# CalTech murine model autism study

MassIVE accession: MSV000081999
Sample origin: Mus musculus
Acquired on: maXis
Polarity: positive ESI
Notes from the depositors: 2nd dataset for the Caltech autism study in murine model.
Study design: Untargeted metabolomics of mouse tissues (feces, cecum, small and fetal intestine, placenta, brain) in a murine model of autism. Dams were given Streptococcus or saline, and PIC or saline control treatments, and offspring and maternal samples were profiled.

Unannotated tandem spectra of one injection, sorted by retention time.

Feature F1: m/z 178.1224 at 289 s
#m/z | intensidade
101.0022 | 78
116.0671 | 5
119.0489 | 34
131.0473 | 10
134.9504 | 11
136.0013 | 12
136.9277 | 9
137.0940 | 13
146.0033 | 13
178.1239 | 100

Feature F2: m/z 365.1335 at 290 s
#m/z | intensidade
136.9310 | 6
161.9708 | 9
177.0237 | 13
184.0749 | 9
198.9681 | 6
203.9988 | 7
260.8956 | 7
266.9843 | 6
282.0065 | 7
286.0833 | 9
307.9298 | 8
311.1465 | 10
313.0903 | 9
319.1125 | 8
322.9850 | 7
325.1766 | 12
326.8834 | 8
339.2249 | 15
350.1427 | 11
354.0934 | 10
363.2112 | 9
365.1358 | 100

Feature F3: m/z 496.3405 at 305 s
#m/z | intensidade
83.0903 | 22
104.1085 | 31
125.0010 | 29
184.0694 | 72
226.0975 | 12
259.2068 | 11
273.0453 | 14
327.2015 | 12
333.0986 | 17
353.3031 | 23
359.1960 | 12
362.0617 | 11
374.1997 | 17
410.0139 | 13
418.1737 | 14
434.3926 | 21
437.1932 | 12
457.2404 | 16
459.2375 | 13
470.7294 | 12
478.3633 | 13
496.3424 | 100

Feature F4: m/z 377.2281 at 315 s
#m/z | intensidade
136.9705 | 8
142.9314 | 9
174.1893 | 10
184.0742 | 4
188.9695 | 9
203.0672 | 9
226.9411 | 6
241.1016 | 9
241.2363 | 12
248.8231 | 7
301.1408 | 100
302.2130 | 7
307.1192 | 6
310.1642 | 10
320.1242 | 9
333.6835 | 6
333.9414 | 5
335.0872 | 8
341.2360 | 6
352.8771 | 5
375.2451 | 7
377.2297 | 92

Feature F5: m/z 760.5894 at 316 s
#m/z | intensidade
124.9992 | 4
129.0908 | 6
142.0205 | 4
154.9892 | 4
166.0664 | 7
184.0723 | 100
185.0739 | 5
341.3102 | 8
354.0772 | 4
366.0331 | 5
373.0708 | 5
533.2466 | 4
546.3444 | 4
577.5152 | 10
579.5630 | 4
585.2931 | 6
600.2856 | 4
732.3671 | 5
748.5069 | 5
757.5714 | 4
758.7287 | 5
760.5843 | 60

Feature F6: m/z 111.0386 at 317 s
#m/z | intensidade
78.0219 | 6
87.0056 | 100
88.0053 | 15
88.0162 | 13
96.0096 | 70
97.0281 | 43
99.0111 | 23
102.9557 | 9
106.0072 | 17
107.0205 | 16
109.0216 | 19

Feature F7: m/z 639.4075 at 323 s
#m/z | intensidade
136.9774 | 3
151.1068 | 3
155.0675 | 3
169.1292 | 3
192.1786 | 3
219.2086 | 3
308.9649 | 3
339.2685 | 3
368.0325 | 5
418.7066 | 4
429.7495 | 3
465.2359 | 6
477.2308 | 3
495.2382 | 5
501.3002 | 7
534.2325 | 3
553.3004 | 5
564.2695 | 3
570.0817 | 5
579.1793 | 3
592.2802 | 3
639.4080 | 100

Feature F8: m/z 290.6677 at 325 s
#m/z | intensidade
95.0818 | 100
109.1025 | 62
118.9174 | 50
121.0305 | 44
149.0123 | 42
162.9445 | 40
166.0527 | 46
183.0475 | 48
184.0795 | 79
184.8496 | 63
185.0744 | 60
198.9682 | 48
227.9420 | 42
229.9955 | 52
232.0554 | 48
233.9546 | 40
240.0290 | 62
260.0745 | 42
268.2683 | 92
273.1629 | 46
282.1613 | 38
289.1485 | 85

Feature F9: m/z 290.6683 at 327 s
#m/z | intensidade
104.1086 | 40
109.1001 | 33
167.0479 | 29
172.9465 | 38
181.9678 | 27
184.0762 | 100
188.9110 | 29
210.9632 | 27
214.9376 | 29
230.9860 | 26
240.1028 | 23
248.1789 | 28
252.0249 | 22
255.9929 | 47
260.9028 | 39
267.2703 | 40
268.0724 | 35
272.2370 | 24
280.0467 | 27
282.8677 | 24
286.1992 | 33
289.1630 | 30

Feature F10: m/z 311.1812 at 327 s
#m/z | intensidade
115.0250 | 23
123.1170 | 20
178.9159 | 22
180.9520 | 20
187.0392 | 25
188.9219 | 26
196.9264 | 33
214.9367 | 44
227.9460 | 20
228.9504 | 20
229.9879 | 26
237.9872 | 23
245.9412 | 21
256.0018 | 100
266.9807 | 20
270.9653 | 22
274.0175 | 23
274.0918 | 29
288.1509 | 23
291.1656 | 48
299.1552 | 51
299.6732 | 91

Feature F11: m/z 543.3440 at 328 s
#m/z | intensidade
86.0977 | 4
104.1060 | 57
105.1079 | 6
136.9311 | 6
146.9816 | 13
172.9471 | 3
181.0244 | 3
184.0733 | 13
198.9671 | 3
210.9681 | 6
341.3051 | 13
477.2285 | 10
487.2775 | 100
488.2857 | 7
491.7915 | 4
495.2373 | 8
501.3022 | 3
506.3606 | 9
507.3672 | 5
513.8150 | 4
524.3696 | 12
543.3415 | 81

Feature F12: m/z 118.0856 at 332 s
#m/z | intensidade
116.0013 | 8
118.0862 | 100

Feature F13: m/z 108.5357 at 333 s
#m/z | intensidade
87.0013 | 26
95.0104 | 100
95.0322 | 67
96.0094 | 86
106.0011 | 58

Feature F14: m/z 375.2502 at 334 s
#m/z | intensidade
95.0839 | 5
150.0532 | 9
163.0141 | 6
184.0714 | 6
192.8452 | 9
193.9605 | 5
230.0324 | 6
241.2117 | 8
289.1370 | 6
295.1543 | 6
299.1733 | 6
304.9659 | 5
321.2173 | 6
331.2152 | 6
334.1622 | 7
336.2404 | 6
338.2945 | 10
341.3019 | 8
356.0218 | 8
366.8638 | 4
373.2563 | 14
375.2494 | 100

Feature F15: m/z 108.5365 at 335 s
#m/z | intensidade
95.0092 | 20
96.0081 | 11
96.5314 | 4
97.5133 | 20
98.5107 | 100
105.4933 | 9
106.5143 | 23

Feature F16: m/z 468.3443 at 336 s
#m/z | intensidade
75.0450 | 22
85.1015 | 13
87.0257 | 13
135.1129 | 13
148.0247 | 14
156.0845 | 14
177.1114 | 16
181.1494 | 12
210.0783 | 12
283.1749 | 45
284.1792 | 13
379.0712 | 13
391.3920 | 13
425.3005 | 34
426.2605 | 12
429.5097 | 14
430.2722 | 16
433.1921 | 13
450.3279 | 33
456.3184 | 14
466.3254 | 29
468.3468 | 100

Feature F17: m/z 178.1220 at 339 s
#m/z | intensidade
91.0577 | 5
101.0025 | 17
101.0704 | 8
112.0659 | 6
119.0424 | 4
149.0254 | 6
150.0137 | 8
152.9730 | 6
172.9077 | 6
178.1234 | 100

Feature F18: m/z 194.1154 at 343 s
#m/z | intensidade
131.9446 | 5
135.0457 | 40
136.0952 | 7
149.0629 | 6
176.9795 | 7
192.1191 | 12
194.1165 | 100

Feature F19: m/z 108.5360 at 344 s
#m/z | intensidade
76.9973 | 16
77.9979 | 47
87.0023 | 100
90.9466 | 24
95.0132 | 86
96.0115 | 93
97.9504 | 23
98.0126 | 49
99.9486 | 28
105.0156 | 93

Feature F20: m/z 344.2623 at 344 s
#m/z | intensidade
79.0221 | 5
87.0266 | 10
95.0851 | 7
119.0882 | 6
163.0793 | 8
171.0029 | 6
199.9357 | 9
217.0335 | 8
240.2342 | 8
243.0470 | 7
249.0542 | 6
263.1623 | 7
276.0929 | 6
299.0672 | 9
299.2603 | 12
301.1044 | 9
316.9679 | 6
320.9348 | 8
323.2217 | 9
325.1600 | 17
327.2403 | 10
344.2616 | 100

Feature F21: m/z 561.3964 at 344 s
#m/z | intensidade
119.0059 | 8
137.0466 | 7
221.0715 | 8
232.9823 | 8
306.9601 | 8
308.0964 | 8
357.7422 | 10
380.2363 | 7
391.2036 | 9
418.7653 | 8
442.4826 | 7
450.0935 | 13
456.1356 | 8
477.2399 | 21
496.2468 | 8
500.1785 | 7
514.3112 | 10
519.4915 | 8
540.2249 | 9
543.1353 | 11
559.1801 | 9
561.3960 | 100

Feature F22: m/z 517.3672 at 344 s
#m/z | intensidade
104.1051 | 5
134.9828 | 5
136.9777 | 5
170.0699 | 5
178.1260 | 7
180.9297 | 5
181.9725 | 5
219.1003 | 5
293.0930 | 7
295.0476 | 6
341.0988 | 6
351.9529 | 5
355.1823 | 5
362.8826 | 5
420.0394 | 5
461.7239 | 6
473.0593 | 5
481.0164 | 10
501.3929 | 5
507.4933 | 5
514.3962 | 5
517.3705 | 100

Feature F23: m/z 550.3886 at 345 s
#m/z | intensidade
104.1035 | 15
106.0475 | 8
118.9247 | 8
124.9968 | 9
184.0735 | 100
207.9984 | 19
252.3110 | 7
341.3039 | 19
367.3292 | 14
371.2554 | 6
380.3170 | 8
443.2542 | 8
461.2598 | 28
488.2817 | 10
500.1447 | 6
526.9966 | 23
533.5685 | 7
534.3126 | 7
547.3542 | 21
547.3879 | 11
548.2959 | 50
550.3936 | 99

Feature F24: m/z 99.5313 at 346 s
#m/z | intensidade
77.9978 | 23
87.0056 | 100
88.0053 | 42
88.0230 | 32
96.0064 | 61
97.0117 | 31
97.0859 | 15

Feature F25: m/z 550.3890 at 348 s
#m/z | intensidade
161.9921 | 5
164.0195 | 6
177.1249 | 6
184.0713 | 100
207.9927 | 5
282.9052 | 5
341.3127 | 11
367.3204 | 7
368.3239 | 9
443.2427 | 6
461.2602 | 24
462.2666 | 7
468.2270 | 6
488.2774 | 6
506.2422 | 6
507.1538 | 6
526.6544 | 7
526.9850 | 9
532.3802 | 7
548.2961 | 79
548.3799 | 7
550.3893 | 69

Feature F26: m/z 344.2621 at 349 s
#m/z | intensidade
77.0067 | 9
97.1018 | 10
159.8206 | 8
162.9650 | 8
163.0743 | 33
180.9816 | 10
183.1774 | 9
185.0967 | 10
193.1238 | 8
214.9120 | 10
240.2260 | 9
240.2673 | 17
250.9320 | 8
253.1729 | 14
259.1705 | 9
268.0105 | 15
273.1040 | 11
283.9133 | 10
298.2494 | 28
309.1941 | 11
316.1164 | 12
344.2578 | 100

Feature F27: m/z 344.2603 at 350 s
#m/z | intensidade
86.9857 | 4
95.0865 | 6
111.1163 | 4
130.0686 | 5
147.0840 | 4
163.0667 | 6
186.8241 | 4
197.1291 | 6
199.0841 | 6
228.9103 | 4
240.0018 | 6
240.2652 | 19
264.2684 | 4
298.2570 | 13
300.2543 | 5
317.0605 | 5
323.0019 | 5
328.2357 | 6
342.2237 | 4
342.3065 | 5
342.3743 | 6
344.2608 | 100

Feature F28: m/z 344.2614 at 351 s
#m/z | intensidade
83.0842 | 4
87.0259 | 4
88.0214 | 6
163.0724 | 5
173.0321 | 5
175.0895 | 5
184.0737 | 9
240.2414 | 7
240.2655 | 11
241.2780 | 9
255.2190 | 5
255.2763 | 4
285.9995 | 6
298.2444 | 7
298.9226 | 6
299.2578 | 5
307.0707 | 5
324.1367 | 6
327.2297 | 8
327.2625 | 5
342.2585 | 7
344.2612 | 100

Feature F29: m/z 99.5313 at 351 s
#m/z | intensidade
87.0045 | 64
88.0044 | 21
88.0217 | 23
96.0106 | 100
97.0116 | 17
98.0092 | 18

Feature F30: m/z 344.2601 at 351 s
#m/z | intensidade
76.0218 | 4
80.9481 | 5
88.0253 | 6
95.0868 | 5
101.0396 | 6
102.0461 | 5
103.0397 | 4
196.2077 | 5
205.0165 | 9
220.0604 | 4
235.9721 | 8
240.0852 | 5
240.2685 | 26
241.2752 | 5
261.8907 | 7
270.0228 | 5
296.0288 | 5
298.2572 | 22
300.8986 | 5
327.2382 | 12
342.2703 | 9
344.2622 | 100

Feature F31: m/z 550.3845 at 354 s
#m/z | intensidade
104.1027 | 17
140.9957 | 8
159.0133 | 8
173.0216 | 9
184.0721 | 100
243.0268 | 9
262.2491 | 9
363.1339 | 10
367.3255 | 14
368.3203 | 13
373.0587 | 8
443.2312 | 11
461.2624 | 32
462.2784 | 8
466.3054 | 15
470.9861 | 8
500.2623 | 10
531.2797 | 9
548.1514 | 8
548.2910 | 60
548.8283 | 8
550.3915 | 71

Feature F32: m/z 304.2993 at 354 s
#m/z | intensidade
80.0465 | 6
90.9747 | 7
98.9879 | 10
118.9203 | 7
130.0545 | 10
136.8849 | 8
136.9101 | 9
155.0745 | 5
201.0942 | 7
212.2404 | 11
219.0933 | 6
228.9816 | 8
240.0620 | 7
270.9760 | 8
293.0776 | 19
302.2480 | 6
302.2900 | 4
304.3000 | 100

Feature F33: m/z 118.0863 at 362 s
#m/z | intensidade
103.9527 | 8
118.0847 | 100

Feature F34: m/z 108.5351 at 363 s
#m/z | intensidade
86.0047 | 42
87.0040 | 37
90.9461 | 16
95.0085 | 100
96.0080 | 37
98.0178 | 54
107.0218 | 34

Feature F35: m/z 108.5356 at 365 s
#m/z | intensidade
86.0061 | 100
96.0098 | 79
98.9996 | 64
100.9543 | 38

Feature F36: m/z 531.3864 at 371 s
#m/z | intensidade
146.0583 | 3
187.0907 | 4
251.0489 | 2
303.0136 | 4
322.0997 | 3
337.2055 | 2
343.2007 | 3
357.1372 | 3
368.0759 | 3
388.7393 | 3
392.4000 | 3
394.2326 | 2
397.9614 | 3
415.1872 | 3
449.5212 | 3
454.1817 | 2
456.3792 | 3
461.7851 | 3
463.7071 | 3
491.2237 | 2
529.3010 | 2
531.3864 | 100

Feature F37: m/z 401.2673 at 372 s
#m/z | intensidade
105.0463 | 6
150.1048 | 7
156.0377 | 7
163.0126 | 6
163.0874 | 5
174.0951 | 6
194.0910 | 5
199.0209 | 7
201.0222 | 5
291.1095 | 7
318.0160 | 7
321.2024 | 6
336.1830 | 9
337.1916 | 5
338.1175 | 5
357.2342 | 6
362.9054 | 5
383.3236 | 7
390.2603 | 11
398.7630 | 6
399.3110 | 10
401.2636 | 100

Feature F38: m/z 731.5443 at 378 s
#m/z | intensidade
184.0724 | 42
377.2657 | 100
378.2715 | 25
379.2758 | 7
551.4057 | 3
551.8964 | 3

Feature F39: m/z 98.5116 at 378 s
#m/z | intensidade
78.0002 | 22
86.9678 | 17
87.0046 | 100
89.0901 | 8
94.9974 | 13
96.0063 | 51

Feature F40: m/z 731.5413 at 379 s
#m/z | intensidade
124.9980 | 4
136.9319 | 4
184.0716 | 84
266.2185 | 3
335.1628 | 5
341.1891 | 4
341.3053 | 3
375.7682 | 3
377.2006 | 3
377.2644 | 100
378.2118 | 4
378.2688 | 17
379.2753 | 6
423.2677 | 4
589.5643 | 4
589.9153 | 3
695.4541 | 4
728.5397 | 7
729.5979 | 4

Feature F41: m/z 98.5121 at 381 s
#m/z | intensidade
87.0051 | 98
96.0086 | 100

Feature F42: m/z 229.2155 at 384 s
#m/z | intensidade
103.0666 | 9
179.9608 | 10
205.0057 | 7
206.0112 | 11
211.1275 | 9
229.2169 | 100

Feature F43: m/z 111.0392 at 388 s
#m/z | intensidade
79.0190 | 47
87.0029 | 100
96.0098 | 91
97.0006 | 44
97.9859 | 41
99.0123 | 32
99.0272 | 17
99.9468 | 19
109.0192 | 32

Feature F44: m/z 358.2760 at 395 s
#m/z | intensidade
87.0261 | 15
116.0526 | 9
137.1264 | 8
176.0781 | 10
184.0679 | 7
191.9637 | 8
192.9641 | 9
212.9932 | 9
230.9056 | 7
233.0155 | 9
254.2796 | 34
256.9425 | 8
265.2549 | 8
267.1372 | 7
269.2293 | 9
285.9543 | 14
294.0707 | 6
296.2372 | 11
312.2619 | 14
312.2872 | 13
318.0146 | 10
358.2746 | 100

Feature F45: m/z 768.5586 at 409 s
#m/z | intensidade
109.0964 | 5
119.0863 | 8
184.0744 | 48
203.1798 | 6
265.2525 | 10
271.9552 | 5
330.2761 | 7
339.2849 | 6
341.3022 | 11
342.3065 | 9
430.7724 | 6
482.3581 | 7
566.4632 | 6
580.5403 | 6
627.4615 | 6
627.5320 | 100
628.5406 | 39
629.5544 | 11
765.4662 | 7
765.5375 | 14
766.5499 | 24
768.5471 | 97

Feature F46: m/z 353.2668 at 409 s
#m/z | intensidade
124.0734 | 10
125.0010 | 8
151.0403 | 10
184.0639 | 24
203.0246 | 8
244.0809 | 12
247.2433 | 9
252.0979 | 11
264.2632 | 21
277.0322 | 17
281.1094 | 8
283.8987 | 10
287.2741 | 8
313.2892 | 14
327.1431 | 10
331.3164 | 21
332.2978 | 10
332.9672 | 10
334.0981 | 9
335.1177 | 9
351.2566 | 11
353.2715 | 100

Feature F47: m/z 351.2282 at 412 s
#m/z | intensidade
79.0562 | 5
81.0648 | 4
107.0828 | 4
121.1009 | 4
124.9988 | 4
184.0719 | 7
184.2165 | 4
185.0076 | 4
191.1834 | 5
193.1264 | 3
226.0000 | 5
230.0778 | 4
235.2235 | 4
272.0875 | 4
314.2722 | 4
316.1107 | 5
327.1619 | 5
331.2893 | 4
332.2119 | 5
334.0555 | 4
349.2423 | 8
351.2296 | 100

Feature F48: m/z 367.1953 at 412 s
#m/z | intensidade
124.1184 | 6
126.0534 | 5
128.9679 | 6
143.0854 | 5
151.0316 | 5
183.1221 | 7
199.9605 | 4
203.0523 | 4
204.0389 | 4
205.0358 | 4
215.0532 | 5
227.0749 | 7
249.0732 | 4
249.1877 | 4
265.0657 | 4
265.1945 | 7
279.1170 | 5
325.1702 | 4
338.2363 | 6
359.9598 | 4
365.1388 | 18
367.1932 | 100

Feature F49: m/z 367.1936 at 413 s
#m/z | intensidade
91.0541 | 4
95.0828 | 4
130.0719 | 3
139.0079 | 4
158.1104 | 3
181.1234 | 3
185.1418 | 4
199.1118 | 4
211.1472 | 3
222.0528 | 4
240.0965 | 3
250.0289 | 4
288.1733 | 3
311.2379 | 4
328.2122 | 3
347.2256 | 3
351.8552 | 3
357.2996 | 3
365.1415 | 14
365.1997 | 4
365.3094 | 2
367.1908 | 100

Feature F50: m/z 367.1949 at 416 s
#m/z | intensidade
79.0521 | 34
119.0123 | 47
129.0400 | 42
133.0897 | 37
151.0988 | 44
159.0079 | 27
172.9955 | 32
202.1721 | 47
214.0540 | 41
249.0253 | 27
251.0991 | 37
265.2683 | 32
279.0906 | 34
281.7188 | 19
317.1984 | 29
365.1315 | 100

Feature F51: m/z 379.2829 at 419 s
#m/z | intensidade
105.0682 | 7
121.0989 | 8
131.0898 | 11
145.1073 | 9
149.0094 | 7
149.1326 | 11
175.1513 | 7
180.0211 | 10
185.1409 | 9
191.1763 | 10
193.0301 | 7
244.1344 | 11
268.1092 | 8
270.8584 | 7
278.0808 | 9
291.2101 | 10
337.7550 | 11
339.2479 | 10
343.1905 | 8
349.1372 | 9
363.2602 | 8
379.2857 | 100

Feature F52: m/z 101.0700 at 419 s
#m/z | intensidade
79.0173 | 11
97.0267 | 11
98.0071 | 13
99.0049 | 11
101.0705 | 100

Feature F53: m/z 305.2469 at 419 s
#m/z | intensidade
79.0557 | 9
105.0698 | 15
119.0835 | 12
121.1026 | 15
123.1110 | 14
131.0863 | 11
133.0979 | 12
135.0217 | 9
142.0774 | 8
147.1153 | 18
153.0675 | 9
161.1009 | 10
165.0882 | 8
175.1479 | 15
177.1652 | 18
221.1571 | 18
235.1665 | 18
245.0764 | 8
259.1958 | 10
287.2373 | 17
303.7046 | 15
305.2504 | 100

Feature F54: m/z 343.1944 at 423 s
#m/z | intensidade
91.0413 | 4
105.0713 | 5
109.0975 | 5
137.1284 | 4
163.0732 | 4
164.0737 | 5
166.0332 | 4
171.0350 | 9
175.1480 | 5
181.0968 | 5
204.9255 | 4
211.0636 | 6
231.1662 | 4
240.1705 | 4
240.2350 | 5
258.0121 | 5
258.0671 | 5
269.1094 | 5
305.2466 | 5
323.2464 | 4
341.3182 | 4
343.1933 | 100

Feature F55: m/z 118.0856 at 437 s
#m/z | intensidade
112.0259 | 14
118.0857 | 100

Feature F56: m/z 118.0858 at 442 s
#m/z | intensidade
103.9518 | 5
118.0856 | 100

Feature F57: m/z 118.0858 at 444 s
#m/z | intensidade
108.5176 | 8
118.0854 | 100

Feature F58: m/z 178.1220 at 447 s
#m/z | intensidade
101.0027 | 8
119.0471 | 6
136.9352 | 7
152.9654 | 9
155.9342 | 9
178.1234 | 100

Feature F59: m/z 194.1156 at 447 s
#m/z | intensidade
133.0592 | 5
134.9271 | 9
135.0424 | 14
135.9273 | 9
170.9552 | 6
177.1077 | 9
188.9738 | 7
194.1132 | 100

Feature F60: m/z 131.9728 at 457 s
#m/z | intensidade
86.0938 | 50
88.0391 | 20
90.9040 | 29
98.0090 | 12
101.0102 | 35
107.0256 | 37
111.0200 | 100
113.9636 | 37
117.0168 | 28
120.0203 | 63
121.0372 | 22
129.0291 | 37

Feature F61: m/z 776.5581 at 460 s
#m/z | intensidade
97.0645 | 8
125.0018 | 6
146.9796 | 8
184.0730 | 100
361.2652 | 7
385.2732 | 61
386.2712 | 10
389.2978 | 8
392.2960 | 17
508.2809 | 14
592.5532 | 6
603.5262 | 6
605.5524 | 8
606.8192 | 6
631.5489 | 7
635.5439 | 9
636.5494 | 8
637.5485 | 6
773.6226 | 6
774.5146 | 11
774.6044 | 14
776.5618 | 65

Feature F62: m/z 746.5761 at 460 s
#m/z | intensidade
124.9966 | 4
181.1723 | 4
184.0724 | 100
185.0787 | 6
239.1426 | 3
265.2447 | 6
339.2915 | 5
361.2761 | 3
577.5196 | 8
601.5078 | 3
603.5420 | 4
604.5475 | 3
605.5560 | 31
606.5617 | 11
685.4775 | 3
743.5524 | 6
744.5806 | 14
746.5685 | 22

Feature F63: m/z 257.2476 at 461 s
#m/z | intensidade
89.0621 | 11
101.0588 | 8
111.1191 | 6
135.0370 | 5
143.1065 | 10
173.1492 | 14
176.0788 | 6
199.1697 | 7
212.1064 | 6
233.8551 | 6
239.1005 | 5
255.0806 | 11
257.2498 | 100
